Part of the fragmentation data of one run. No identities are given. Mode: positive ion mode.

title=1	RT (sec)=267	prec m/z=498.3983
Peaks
(210.147,4%)
(336.231,4%)
(435.328,28%)
(453.336,100%)

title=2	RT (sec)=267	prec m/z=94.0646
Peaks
(41.045,33%)
(51.025,33%)
(52.035,67%)
(53.048,33%)
(56.053,29%)
(65.042,29%)
(66.051,33%)
(67.061,33%)
(77.041,33%)
(78.040,100%)
(79.046,100%)
(80.058,29%)
(92.051,29%)

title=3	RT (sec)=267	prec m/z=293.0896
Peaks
(94.068,8%)
(132.022,42%)
(138.057,100%)
(156.045,9%)
(176.011,23%)

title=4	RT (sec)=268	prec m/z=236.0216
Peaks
(94.071,4%)
(98.976,100%)
(118.088,49%)
(119.092,40%)
(132.015,4%)
(138.057,33%)
(161.988,4%)
(192.030,29%)

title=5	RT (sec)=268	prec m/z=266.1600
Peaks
(70.068,48%)
(94.067,4%)
(98.980,18%)
(112.089,29%)
(129.115,8%)
(138.057,100%)

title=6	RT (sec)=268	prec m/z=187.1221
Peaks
(42.036,40%)
(43.022,17%)
(46.068,17%)
(55.058,20%)
(67.053,17%)
(70.074,20%)
(74.066,17%)
(79.057,17%)
(81.068,17%)
(81.962,17%)
(83.088,40%)
(84.996,20%)
(85.973,20%)
(88.023,40%)
(89.020,17%)
(94.066,100%)
(98.976,40%)
(103.007,40%)
(108.016,20%)
(129.077,40%)
(142.127,40%)
(144.082,40%)
(152.042,60%)
(155.060,20%)
(156.077,20%)
(157.077,20%)
(170.058,20%)
(171.096,20%)

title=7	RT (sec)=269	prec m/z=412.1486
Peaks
(94.068,20%)
(138.057,100%)
(152.074,7%)
(187.125,4%)

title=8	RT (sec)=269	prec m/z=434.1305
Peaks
(116.049,5%)
(138.059,12%)
(160.039,100%)
(253.096,11%)
(297.081,3%)

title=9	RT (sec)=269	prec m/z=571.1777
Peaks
(118.085,12%)
(130.101,5%)
(138.059,7%)
(160.037,74%)
(253.094,23%)
(297.086,100%)

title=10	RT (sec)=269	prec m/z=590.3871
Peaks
(118.088,4%)
(138.055,100%)
(160.043,4%)
(253.090,4%)
(297.083,8%)

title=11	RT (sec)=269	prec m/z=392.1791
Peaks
(94.068,19%)
(138.059,100%)
(152.072,3%)

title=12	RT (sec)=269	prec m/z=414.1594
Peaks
(116.051,4%)
(138.060,6%)
(160.039,100%)
(253.098,4%)
(297.086,4%)

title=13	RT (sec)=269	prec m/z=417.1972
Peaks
(72.071,4%)
(111.050,4%)
(114.091,4%)
(116.052,13%)
(118.088,4%)
(130.050,4%)
(138.059,13%)
(139.063,4%)
(160.036,60%)
(161.043,4%)
(210.153,4%)
(211.152,9%)
(221.045,4%)
(227.170,4%)
(228.095,4%)
(236.024,9%)
(236.145,4%)
(241.111,4%)
(243.090,4%)
(255.168,4%)
(280.152,4%)
(296.941,4%)
(297.062,4%)
(333.175,100%)
(354.236,9%)
(372.259,13%)
(373.209,28%)
(417.196,96%)

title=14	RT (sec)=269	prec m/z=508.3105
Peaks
(138.055,100%)
(417.185,4%)

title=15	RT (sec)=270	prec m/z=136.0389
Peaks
(53.044,25%)
(59.056,21%)
(63.036,21%)
(65.045,25%)
(77.044,21%)
(91.060,21%)
(93.066,21%)
(94.068,25%)
(95.045,21%)
(104.969,21%)
(107.076,25%)
(109.014,100%)
(119.094,21%)

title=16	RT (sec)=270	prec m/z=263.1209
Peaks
(82.999,26%)
(101.009,100%)
(111.005,17%)
(119.020,8%)
(143.056,12%)

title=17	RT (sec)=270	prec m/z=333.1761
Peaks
(57.073,7%)
(72.088,7%)
(74.064,7%)
(83.000,25%)
(97.053,7%)
(97.993,7%)
(98.987,17%)
(101.010,100%)
(101.950,7%)
(104.986,7%)
(108.995,7%)
(110.881,7%)
(111.005,25%)
(118.090,17%)
(119.091,17%)
(120.995,17%)
(124.023,7%)
(125.030,7%)
(127.034,7%)
(131.108,7%)
(132.112,7%)
(138.060,8%)
(149.056,8%)
(151.079,7%)
(157.042,8%)
(158.021,7%)
(213.058,17%)
(216.030,8%)

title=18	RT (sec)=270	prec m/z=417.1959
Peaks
(71.090,3%)
(85.029,3%)
(100.082,6%)
(116.048,6%)
(118.091,6%)
(121.003,6%)
(128.108,6%)
(128.833,3%)
(130.056,3%)
(132.102,6%)
(138.052,3%)
(157.042,3%)
(160.036,35%)
(162.044,3%)
(184.035,3%)
(187.071,3%)
(210.143,9%)
(211.154,9%)
(215.077,3%)
(221.034,3%)
(228.124,6%)
(333.175,100%)
(338.206,9%)
(354.233,6%)
(355.239,9%)
(372.270,6%)
(373.219,9%)
(417.202,91%)

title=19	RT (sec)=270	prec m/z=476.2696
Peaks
(118.088,5%)
(160.039,4%)
(333.175,33%)
(373.211,5%)
(417.193,100%)

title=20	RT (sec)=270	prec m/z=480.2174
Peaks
(96.080,9%)
(116.051,18%)
(118.090,9%)
(133.086,9%)
(138.057,68%)
(139.064,9%)
(140.070,9%)
(160.036,27%)
(175.086,9%)
(202.046,9%)
(223.063,9%)
(239.151,9%)
(281.051,9%)
(332.155,8%)
(333.175,27%)
(336.105,8%)
(337.139,8%)
(339.186,8%)
(341.023,8%)
(342.039,8%)
(343.238,8%)
(357.074,9%)
(363.237,9%)
(373.208,9%)
(417.199,53%)
(422.012,9%)
(462.197,18%)
(476.321,100%)

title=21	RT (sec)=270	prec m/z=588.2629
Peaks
(118.091,20%)
(138.058,60%)
(140.072,20%)
(160.037,60%)
(184.073,40%)
(223.080,20%)
(293.122,20%)
(330.025,20%)
(391.216,40%)
(425.016,17%)
(426.211,17%)
(441.253,17%)
(445.220,17%)
(447.236,80%)
(449.262,17%)
(450.072,17%)
(451.209,20%)
(465.256,40%)
(471.134,20%)
(471.357,20%)
(480.172,20%)
(480.283,40%)
(527.223,40%)
(543.359,40%)
(545.208,100%)
(569.984,20%)
(570.235,20%)
(586.449,20%)

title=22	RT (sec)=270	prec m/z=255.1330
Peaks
(118.088,4%)
(138.057,100%)

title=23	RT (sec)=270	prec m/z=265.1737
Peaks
(84.997,5%)
(101.015,3%)
(103.009,25%)
(113.006,5%)
(118.091,28%)
(129.079,3%)
(138.058,100%)
(139.059,12%)
(145.052,3%)
(148.099,6%)
(163.969,3%)

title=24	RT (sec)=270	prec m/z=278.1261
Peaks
(59.051,3%)
(69.073,3%)
(70.066,6%)
(79.055,3%)
(85.026,3%)
(87.097,3%)
(95.071,3%)
(96.080,6%)
(97.068,3%)
(98.979,6%)
(99.979,3%)
(104.971,3%)
(116.052,100%)
(117.054,46%)
(118.091,3%)
(119.086,3%)
(121.001,9%)
(122.007,6%)
(130.099,6%)
(131.105,6%)
(138.057,12%)
(140.069,27%)
(141.077,12%)
(149.102,9%)
(157.037,6%)
(160.037,80%)
(161.042,36%)
(217.103,6%)

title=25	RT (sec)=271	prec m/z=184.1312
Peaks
(83.001,100%)
(98.098,4%)
(101.012,28%)
(111.005,52%)
(124.031,4%)
(140.070,4%)

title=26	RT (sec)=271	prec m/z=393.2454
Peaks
(86.097,1%)
(93.071,1%)
(97.064,1%)
(98.987,3%)
(100.078,1%)
(110.073,1%)
(112.084,1%)
(114.090,4%)
(115.074,1%)
(118.088,3%)
(119.074,1%)
(120.083,1%)
(127.032,1%)
(138.065,1%)
(139.059,1%)
(167.078,1%)
(198.152,1%)
(232.053,1%)
(247.081,1%)
(249.152,1%)
(259.026,1%)
(259.150,1%)
(262.161,1%)
(266.213,1%)
(270.296,1%)
(282.065,1%)
(329.168,1%)
(393.245,100%)

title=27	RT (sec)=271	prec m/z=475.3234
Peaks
(118.094,1%)
(249.157,1%)
(475.322,100%)

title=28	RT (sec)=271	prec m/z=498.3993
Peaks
(210.151,4%)
(435.328,16%)
(453.340,100%)
(454.352,4%)
(475.319,37%)

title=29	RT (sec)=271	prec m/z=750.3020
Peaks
(95.063,1%)
(130.096,1%)
(138.055,1%)
(141.053,1%)
(160.043,1%)
(177.010,1%)
(242.057,11%)
(453.325,1%)
(509.246,3%)
(549.238,3%)
(550.240,2%)
(552.246,1%)
(554.921,1%)
(555.192,1%)
(565.210,1%)
(566.009,1%)
(567.106,1%)
(567.996,1%)
(568.961,1%)
(569.129,1%)
(570.018,1%)
(574.613,1%)
(575.213,1%)
(575.614,1%)
(633.266,1%)
(688.010,1%)
(689.965,1%)
(750.303,100%)

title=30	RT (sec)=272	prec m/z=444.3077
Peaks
(70.065,100%)
(74.099,33%)
(86.097,33%)
(112.087,67%)
(118.088,100%)
(120.079,33%)
(121.068,33%)
(128.073,33%)
(130.098,100%)
(196.139,67%)
(210.141,100%)
(213.162,33%)
(214.148,33%)
(227.173,33%)
(228.165,67%)
(231.176,67%)
(244.198,33%)
(254.186,33%)
(265.809,29%)
(277.220,33%)
(323.987,33%)
(326.997,33%)
(327.169,33%)
(337.212,100%)
(354.233,33%)
(371.273,67%)
(382.183,33%)
(426.281,67%)

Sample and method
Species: Haliotis discus hannai
MS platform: ABI Sciex 5600 TripleTOF
This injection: acclimation: 30 °C for 62 days; treatment: 31 °C acute heat for 3 hours; material: hepatopancreas; method: positive ion mode, HILIC; heat exposure: group H exposure to 31°C for 3hours; chromatography: HILIC; Acquity UPLC BEH Amide (100 x 2.1mm, 1.7µm)
Study: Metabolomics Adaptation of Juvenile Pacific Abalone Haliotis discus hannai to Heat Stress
